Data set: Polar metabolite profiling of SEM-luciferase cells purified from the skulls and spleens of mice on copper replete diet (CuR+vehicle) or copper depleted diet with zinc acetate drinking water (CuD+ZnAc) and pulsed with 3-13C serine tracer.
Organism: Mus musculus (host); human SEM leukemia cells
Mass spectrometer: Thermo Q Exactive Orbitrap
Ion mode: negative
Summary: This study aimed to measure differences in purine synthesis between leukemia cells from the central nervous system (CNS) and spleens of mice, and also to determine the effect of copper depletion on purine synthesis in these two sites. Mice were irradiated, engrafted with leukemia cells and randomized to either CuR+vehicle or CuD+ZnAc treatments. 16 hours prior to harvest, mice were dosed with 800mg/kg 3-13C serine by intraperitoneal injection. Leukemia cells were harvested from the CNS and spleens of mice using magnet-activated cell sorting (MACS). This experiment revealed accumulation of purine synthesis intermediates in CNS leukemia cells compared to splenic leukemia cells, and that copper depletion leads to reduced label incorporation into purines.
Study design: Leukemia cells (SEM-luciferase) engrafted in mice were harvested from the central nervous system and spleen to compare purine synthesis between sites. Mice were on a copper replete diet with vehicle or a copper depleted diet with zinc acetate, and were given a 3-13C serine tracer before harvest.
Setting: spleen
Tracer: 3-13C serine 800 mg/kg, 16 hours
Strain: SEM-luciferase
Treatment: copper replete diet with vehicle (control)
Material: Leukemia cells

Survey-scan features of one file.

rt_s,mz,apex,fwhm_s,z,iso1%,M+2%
928,72.009,8.0e4,22,-,-,-
928,209.010,6.7e4,32,-,-,-
928,366.988,6.4e4,56,-,-,-
929,185.119,6.2e4,32,-,-,-
929,78.959,6.0e4,27,-,-,-
930,225.041,7.9e4,50,-,-,-
930,125.007,6.5e4,14,-,-,-
931,127.004,1.5e6,8,-,-,-
931,245.954,2.6e5,21,-,-,-
931,445.952,1.0e5,17,-,-,-
931,124.988,6.9e4,17,-,-,-
932,117.020,1.3e6,78,-,-,-
932,89.025,1.2e6,8,-,-,-
932,129.031,1.0e6,46,-,-,-
932,138.020,9.5e5,134,-,-,-
932,175.018,1.2e5,37,-,-,-
932,125.995,1.0e5,132,-,-,-
932,108.022,7.9e4,149,-,-,-
932,171.988,7.6e4,110,-,-,-
932,183.030,6.4e4,30,-,-,-
932,185.010,6.3e4,72,-,-,-
932,154.987,6.1e4,18,-,-,-
932,285.208,6.1e4,22,-,-,-
932,150.056,6.1e4,6,-,-,-
933,229.000,1.1e5,20,-,-,-
935,241.145,6.1e4,20,-,-,-
936,184.992,3.3e5,20,-,-,-
936,382.966,1.3e5,33,-,-,-
936,336.900,7.4e4,21,-,-,-
936,166.999,6.9e4,19,-,-,-
937,141.002,1.3e6,19,1,7,-
937,444.949,4.6e5,22,-,-,-
937,231.993,1.4e5,21,-,-,-
937,227.998,8.5e4,12,-,-,-
937,154.003,7.6e4,13,-,-,-
937,118.023,7.6e4,43,-,-,-
937,178.051,7.5e4,46,-,-,-
937,446.945,6.8e4,13,-,-,-
937,351.004,6.7e4,20,-,-,-
937,124.004,6.1e4,42,-,-,-
